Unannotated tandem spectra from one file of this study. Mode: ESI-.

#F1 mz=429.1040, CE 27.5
Tall (above 30% of base peak): m/z 429.101 271.046 211.024 169.013 125.023
Medium (5-30%): m/z 331.067 272.049 168.006 166.998 165.990 164.982 139.003 136.987 123.008 111.007 107.013 95.013 80.997 71.013 67.018 65.002 59.013
Short (below 5%): m/z 275.020 207.067 177.018 151.003 140.011 53.002

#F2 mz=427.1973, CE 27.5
Tall (above 30% of base peak): m/z 300.999 89.023 71.013 59.013
Medium (5-30%): m/z 187.112 179.056 119.034 113.023 101.023
Short (below 5%): m/z 302.003 286.984 161.044 145.028 143.034 131.034 87.008 85.028 72.992

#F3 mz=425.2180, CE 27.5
Tall (above 30% of base peak): m/z 309.207 71.013
Medium (5-30%): m/z 310.211 291.196 115.003 72.992
Short (below 5%): m/z 407.207 292.200 247.206 181.123 153.128 59.012

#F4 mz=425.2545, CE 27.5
Tall (above 30% of base peak): m/z 59.013
Medium (5-30%): m/z 309.208
Short (below 5%): m/z 291.197 159.934 158.925 71.013 54.968

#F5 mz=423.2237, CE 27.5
Tall (above 30% of base peak): m/z 423.223 291.181 101.023 85.028 73.028 71.013 59.013
Medium (5-30%): m/z 292.185 161.045 159.029 113.023 99.008 89.023 83.013 57.033 55.018
Short (below 5%): m/z 233.067 143.034 131.034 125.023 111.008 97.028 95.013 87.007 86.000 72.992

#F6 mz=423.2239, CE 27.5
Tall (above 30% of base peak): m/z 423.224 291.181 101.023 85.028 73.028 71.013 59.013
Medium (5-30%): m/z 292.185 161.045 113.023 99.008 95.013 89.023 83.013 55.018
Short (below 5%): m/z 233.067 159.029 143.034 131.034 129.018 125.023 115.039 97.028 87.008 86.000 72.992 69.033 57.033

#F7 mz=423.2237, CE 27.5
Tall (above 30% of base peak): m/z 423.223 291.181 101.023 71.013 59.013
Medium (5-30%): m/z 292.185 161.045 159.029 113.023 99.008 89.023 85.028 83.013 73.028 57.033 55.018
Short (below 5%): m/z 149.045 143.034 131.034 125.023 97.028 95.013 87.008 86.000 72.992

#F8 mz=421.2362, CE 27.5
Tall (above 30% of base peak): m/z 185.021 110.984 78.958
Medium (5-30%): m/z 253.217
Short (below 5%): m/z 421.235 254.220 186.024 152.995 80.964 59.012

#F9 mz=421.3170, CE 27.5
Tall (above 30% of base peak): m/z 361.296 59.013
Short (below 5%): m/z 362.299 101.024 71.013

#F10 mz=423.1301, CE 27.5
Tall (above 30% of base peak): m/z 423.129 271.046 169.013 125.023
Medium (5-30%): m/z 211.024 168.006 151.003 140.011 139.003 123.008 111.008 107.013 71.013 59.013
Short (below 5%): m/z 313.056 177.039 170.017 141.018 136.987 127.002 124.016 113.023 101.023 95.013 89.023 85.028 83.012 67.018

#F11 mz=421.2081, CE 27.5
Tall (above 30% of base peak): m/z 59.013
Medium (5-30%): m/z 329.161
Short (below 5%): m/z 361.187 169.014 125.024 101.023 71.013

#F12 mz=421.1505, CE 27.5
Tall (above 30% of base peak): m/z 59.013
Medium (5-30%): m/z 161.045 101.023 71.013
Short (below 5%): m/z 192.006 113.023 85.028 73.028

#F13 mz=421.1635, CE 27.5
Tall (above 30% of base peak): m/z 421.164 377.181 169.013 125.023 123.008 107.049 89.023 85.028 71.013 59.013
Medium (5-30%): m/z 338.394 275.018 150.851 119.035 101.023 99.008 96.959 95.013 92.008 87.007 73.108 72.992

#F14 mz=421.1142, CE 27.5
Tall (above 30% of base peak): m/z 421.114
Medium (5-30%): m/z 169.013 151.003 139.003 125.023 123.008 107.013 71.013
Short (below 5%): m/z 313.055 168.006 153.018 141.018 140.011 136.987 124.016 113.023 111.008 101.023 97.028 95.013 85.028 83.013 79.018 73.028 69.033 67.018 59.013 55.018

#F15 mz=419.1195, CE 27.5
Tall (above 30% of base peak): m/z 419.119
Medium (5-30%): m/z 169.013 151.003 125.023 123.008 71.012 59.013
Short (below 5%): m/z 339.149 313.056 266.245 211.025 168.006 145.906 141.018 140.011 139.002 121.054 113.023 111.007 107.013 101.023 96.049 95.013 87.007 85.028 83.013 73.028 72.992

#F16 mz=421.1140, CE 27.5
Tall (above 30% of base peak): m/z 421.114 169.013 125.023 107.049
Medium (5-30%): m/z 313.056 151.003 123.008 107.013 71.013 59.013
Short (below 5%): m/z 361.188 329.160 170.017 168.006 141.018 140.011 139.003 127.003 113.023 111.008 108.052 101.023 95.013 89.023 85.028 83.013 73.028 67.018

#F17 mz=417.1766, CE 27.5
Tall (above 30% of base peak): m/z 417.179 195.050 71.013 59.013
Medium (5-30%): m/z 373.186 239.128 193.122 181.050 129.018 119.034 113.023 101.023 99.008 89.023 87.008 85.028 75.007 73.028 57.033
Short (below 5%): m/z 399.167 237.115 195.139 169.014 166.027 125.024 123.008 83.013 72.992

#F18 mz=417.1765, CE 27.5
Tall (above 30% of base peak): m/z 417.176 195.050 71.012 59.013
Medium (5-30%): m/z 373.185 239.128 161.044 137.023 129.018 125.023 121.028 119.034 113.023 101.023 99.007 89.023 87.007 85.028 83.013 75.007 73.028 72.992 57.033
Short (below 5%): m/z 283.996 237.112 211.133 193.123 95.013

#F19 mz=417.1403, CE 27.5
Tall (above 30% of base peak): m/z 417.139
Medium (5-30%): m/z 181.086 169.013 166.063 151.003 139.003 125.023 123.008 109.028 101.023 71.013 59.013
Short (below 5%): m/z 168.006 141.018 140.011 136.987 127.002 121.028 113.024 111.008 107.013 95.013 89.023 85.028 83.012 79.018 73.028 67.017

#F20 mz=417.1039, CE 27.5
Tall (above 30% of base peak): m/z 417.103 271.046 211.024 169.014 125.024 59.013
Medium (5-30%): m/z 265.093 168.005 151.003 139.003 123.008 119.034 113.023 107.013 101.023 89.023 85.028 71.013
Short (below 5%): m/z 331.065 272.050 212.029 140.011 136.987 127.003 111.008 103.039 95.013 72.992

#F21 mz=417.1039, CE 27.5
Tall (above 30% of base peak): m/z 417.103 271.046 265.092 211.024 169.013
Medium (5-30%): m/z 331.066 191.055 168.005 139.003 125.023 119.034 111.007 107.012 103.039 101.023 95.012 89.023 85.028 71.074 71.013 67.018 59.012
Short (below 5%): m/z 272.048 164.982 137.023 123.008 121.028 113.023

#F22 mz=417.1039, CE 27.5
Tall (above 30% of base peak): m/z 417.103 271.046 265.093 211.024 169.013 125.023 103.039
Medium (5-30%): m/z 331.066 272.048 191.055 168.005 139.002 123.008 119.034 113.023 101.023 95.013 89.023 85.028 71.013 59.013
Short (below 5%): m/z 266.096 265.065 212.027 151.003 107.012 93.033 67.017

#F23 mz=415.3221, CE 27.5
Tall (above 30% of base peak): m/z 415.322
Short (below 5%): m/z 333.243 69.897

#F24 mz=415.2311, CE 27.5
Tall (above 30% of base peak): m/z 337.217 77.005
Medium (5-30%): m/z 415.237 338.221 74.990
Short (below 5%): m/z 309.222 163.112 147.080

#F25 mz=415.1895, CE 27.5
Tall (above 30% of base peak): m/z 371.296 88.987
Medium (5-30%): m/z 385.278 369.279 356.224 355.265 353.285 323.907 209.043 177.053 165.052 147.081 108.091 96.959 89.023 71.012 59.012

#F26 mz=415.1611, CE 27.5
Tall (above 30% of base peak): m/z 415.160
Medium (5-30%): m/z 371.077 246.988 202.998 169.013 168.005 151.003 140.011 139.003 125.023 123.008 113.023 101.023 89.023 85.028 71.013 59.013
Short (below 5%): m/z 274.012 235.133 161.045 147.008 141.019 136.987 111.007 107.013 95.013 83.013 73.028

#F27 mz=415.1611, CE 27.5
Tall (above 30% of base peak): m/z 415.160
Medium (5-30%): m/z 371.077 246.988 202.998 169.013 168.005 151.003 140.011 139.003 125.023 123.008 113.023 101.023 89.023 85.028 71.013 59.013
Short (below 5%): m/z 274.012 235.133 161.045 147.008 141.019 136.987 111.007 107.013 95.013 83.013 73.028

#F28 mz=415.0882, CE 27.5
Tall (above 30% of base peak): m/z 271.046 211.024 169.013
Medium (5-30%): m/z 331.067 301.000 272.049 168.006 151.003 140.010 125.024 123.008 107.013 59.012
Short (below 5%): m/z 275.021 247.025 212.028 141.018 139.003 136.987 124.016 111.008 95.013 85.028 71.013

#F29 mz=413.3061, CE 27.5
Tall (above 30% of base peak): m/z 413.306

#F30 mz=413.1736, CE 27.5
Tall (above 30% of base peak): m/z 369.281 96.959 59.012
Medium (5-30%): m/z 192.892 90.991

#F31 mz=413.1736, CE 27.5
Tall (above 30% of base peak): m/z 410.885 372.871 341.248 254.105 202.911 193.842 151.110 96.959 74.994 59.012

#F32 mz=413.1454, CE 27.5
Tall (above 30% of base peak): m/z 413.145
Medium (5-30%): m/z 169.013 151.003 125.023 123.008
Short (below 5%): m/z 175.040 168.006 153.019 147.044 141.018 140.011 139.003 136.987 124.016 113.023 111.008 107.013 101.023 99.008 95.013 89.023 85.028 83.013 79.018 73.028 71.013 67.018 59.013

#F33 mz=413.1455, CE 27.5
Tall (above 30% of base peak): m/z 413.145 175.039 160.016
Medium (5-30%): m/z 193.050 169.014 134.036 133.029 132.021 101.023 71.013 59.013
Short (below 5%): m/z 369.061 176.043 161.020 151.003 149.060 125.023 123.008 113.023 85.028 73.028

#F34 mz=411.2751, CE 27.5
Tall (above 30% of base peak): m/z 59.013
Medium (5-30%): m/z 298.268 154.999 152.995

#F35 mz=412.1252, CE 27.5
Tall (above 30% of base peak): m/z 412.126 169.013 125.023
Medium (5-30%): m/z 313.056 165.055 151.003 147.044 139.003 123.008 107.013 71.013 69.902 59.013
Short (below 5%): m/z 385.116 211.025 189.056 170.017 168.006 141.019 140.011 113.023 111.008 101.023 95.013 89.023 85.029 79.018 73.028

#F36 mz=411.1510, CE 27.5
Tall (above 30% of base peak): m/z 85.065 59.013
Medium (5-30%): m/z 345.938 271.277 189.076 188.071 173.912 169.013 164.069 129.055 125.023 115.039 113.060 113.024 103.098 101.023 85.028 71.013

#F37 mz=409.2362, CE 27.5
Tall (above 30% of base peak): m/z 152.995 78.958
Medium (5-30%): m/z 409.236
Short (below 5%): m/z 171.006 96.968

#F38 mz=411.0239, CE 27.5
Tall (above 30% of base peak): m/z 411.024 241.002 96.959
Medium (5-30%): m/z 169.013 138.970 125.023
Short (below 5%): m/z 331.067 242.005 222.991 80.964 79.956 71.013

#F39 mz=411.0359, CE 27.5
Tall (above 30% of base peak): m/z 411.036 354.001
Medium (5-30%): m/z 355.005 352.994 326.006 324.999 299.991 298.012
Short (below 5%): m/z 330.002 326.978 315.986 310.984 298.983 286.984 283.997 271.996 270.988 270.016 244.001 242.022 216.005 214.026 59.013

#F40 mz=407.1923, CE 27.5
Tall (above 30% of base peak): m/z 407.192 261.134 101.023 71.013 59.013
Medium (5-30%): m/z 275.019 274.983 274.011 262.138 161.045 113.023 99.008 89.023 85.028 83.013 73.028
Short (below 5%): m/z 313.083 273.976 202.997 169.013 159.029 125.023 97.028 95.012 87.007 72.992 57.033 55.018

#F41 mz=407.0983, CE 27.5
Tall (above 30% of base peak): m/z 407.098 169.013 125.023 93.033
Medium (5-30%): m/z 313.056 151.003 123.008 107.013 101.023 71.013 59.013
Short (below 5%): m/z 261.134 245.139 170.017 168.005 165.055 161.045 150.031 141.018 140.011 139.003 113.023 111.008 95.013 89.023 85.028 83.013 73.028

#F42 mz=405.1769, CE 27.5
Tall (above 30% of base peak): m/z 149.045 101.023 89.023 71.013 59.013
Medium (5-30%): m/z 243.124 191.055 183.102 131.034 125.023 119.034 113.023 99.008 85.028 73.028 72.992
Short (below 5%): m/z 405.174 345.155 285.134 199.133 181.122 179.056 161.045 139.112 95.012 87.008 83.013 58.005

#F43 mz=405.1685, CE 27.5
Tall (above 30% of base peak): m/z 405.166 71.072 71.012 59.013
Medium (5-30%): m/z 231.266 162.031 89.023 71.075

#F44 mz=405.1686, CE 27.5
Tall (above 30% of base peak): m/z 405.168 101.023 89.023 71.013 59.012
Medium (5-30%): m/z 359.253 169.013 163.177 113.024 111.937 98.989 85.028

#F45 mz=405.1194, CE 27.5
Tall (above 30% of base peak): m/z 153.018 135.008 91.018
Medium (5-30%): m/z 405.123 297.061 243.066 109.028 59.013
Short (below 5%): m/z 177.018 175.039 154.022 137.023 136.011 108.020 107.049 71.013 65.038

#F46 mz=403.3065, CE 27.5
Tall (above 30% of base peak): m/z 59.013
Short (below 5%): m/z 343.284 71.013

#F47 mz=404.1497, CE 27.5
Tall (above 30% of base peak): m/z 306.077 272.089 254.078 143.045 128.034
Medium (5-30%): m/z 288.066 210.088 179.046 177.033 169.013 167.045 166.098 160.006 153.066 151.003 146.045 141.066 135.055 125.023 123.008 102.055 99.055 87.055 86.023 74.024 71.013 59.013 58.029

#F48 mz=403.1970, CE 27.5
Tall (above 30% of base peak): m/z 403.197
Medium (5-30%): m/z 223.133 113.023 101.023 89.023 85.028 71.013 59.013
Short (below 5%): m/z 241.145 241.107 224.137 197.117 179.143 161.132 145.101 123.081 119.034 99.008 95.013 87.007 83.013 73.028 72.992 69.903 69.033 58.005 57.033 55.017

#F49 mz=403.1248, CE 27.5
Tall (above 30% of base peak): m/z 403.124
Medium (5-30%): m/z 306.077 169.013 168.006 151.003 143.045 140.011 139.003 128.034 125.023 123.008 71.013
Short (below 5%): m/z 272.089 254.079 160.007 141.019 136.986 113.023 111.008 107.013 101.023 99.055 95.013 85.028 83.013 74.023 73.028 59.013

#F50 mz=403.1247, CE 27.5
Tall (above 30% of base peak): m/z 403.124
Medium (5-30%): m/z 306.077 169.014 168.006 151.003 143.045 140.011 139.003 128.034 125.023 123.008 85.028 71.013 59.013
Short (below 5%): m/z 272.089 254.078 141.018 136.987 127.003 113.023 111.008 107.013 101.023 99.055 95.013 83.013 74.023 73.028

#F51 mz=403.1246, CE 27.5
Tall (above 30% of base peak): m/z 403.124
Medium (5-30%): m/z 306.077 169.013 151.003 143.045 128.034 125.024 123.008 101.023 71.013
Short (below 5%): m/z 313.057 272.089 254.078 168.005 160.006 141.019 140.011 139.003 136.987 113.023 111.007 107.013 99.055 95.013 85.028 74.023 73.028 59.013

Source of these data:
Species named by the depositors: Triadica sebifera
Acquired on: Q Exactive
Title: Reference metabolome of Triadica sebifera, several tissues, redundant spectra removed
